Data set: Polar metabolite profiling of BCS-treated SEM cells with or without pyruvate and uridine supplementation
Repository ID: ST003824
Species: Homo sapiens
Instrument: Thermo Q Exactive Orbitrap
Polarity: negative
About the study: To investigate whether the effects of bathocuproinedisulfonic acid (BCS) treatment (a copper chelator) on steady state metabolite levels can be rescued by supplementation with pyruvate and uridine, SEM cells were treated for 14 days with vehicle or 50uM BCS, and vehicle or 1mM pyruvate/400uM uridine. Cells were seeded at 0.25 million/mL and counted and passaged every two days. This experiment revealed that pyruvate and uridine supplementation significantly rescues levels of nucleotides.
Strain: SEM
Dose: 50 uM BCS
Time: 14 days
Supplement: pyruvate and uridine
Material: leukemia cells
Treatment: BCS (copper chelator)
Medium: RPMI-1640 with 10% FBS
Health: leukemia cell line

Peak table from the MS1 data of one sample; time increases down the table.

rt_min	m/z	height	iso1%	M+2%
11.04	135.025	3.6e5	-	-
11.04	351.038	3.4e5	10	-
11.04	257.981	2.7e5	-	-
11.04	282.020	2.3e5	24	-
11.04	249.150	1.3e5	-	-
11.04	378.036	1.3e5	-	-
11.04	129.030	1.1e5	-	-
11.04	350.041	1.0e5	-	-
11.04	363.068	8.8e4	-	-
11.04	221.082	8.2e4	-	-
11.04	333.066	7.9e4	-	-
11.04	220.147	7.2e4	-	-
11.04	190.036	6.5e4	-	-
11.04	145.087	6.0e4	-	-
11.04	146.046	5.9e4	-	-
11.06	545.968	1.5e5	27	-
11.06	587.979	1.4e5	36	-
11.06	263.475	1.2e6	24	-
11.06	121.029	8.1e5	-	-
11.06	426.021	6.2e5	19	-
11.06	197.977	2.3e5	-	-
11.06	134.047	2.1e5	-	-
11.06	78.959	1.7e5	-	-
11.06	264.474	1.6e5	-	-
11.06	736.984	1.2e5	-	-
11.06	183.103	1.1e5	-	-
11.06	563.936	8.7e4	-	-
11.06	96.009	8.6e4	-	-
11.06	149.045	7.6e4	-	-
11.06	281.463	6.4e4	-	-
11.06	228.205	6.3e4	-	-
11.06	164.035	6.0e4	-	-
11.08	516.973	1.0e5	46	-
11.08	392.904	7.4e4	30	-
11.09	115.076	7.9e5	-	-
11.09	112.988	3.8e5	-	-
11.09	185.082	2.3e5	-	-
11.09	135.074	6.5e4	-	-
11.09	158.925	6.5e4	-	-
11.11	402.995	1.3e6	11	-
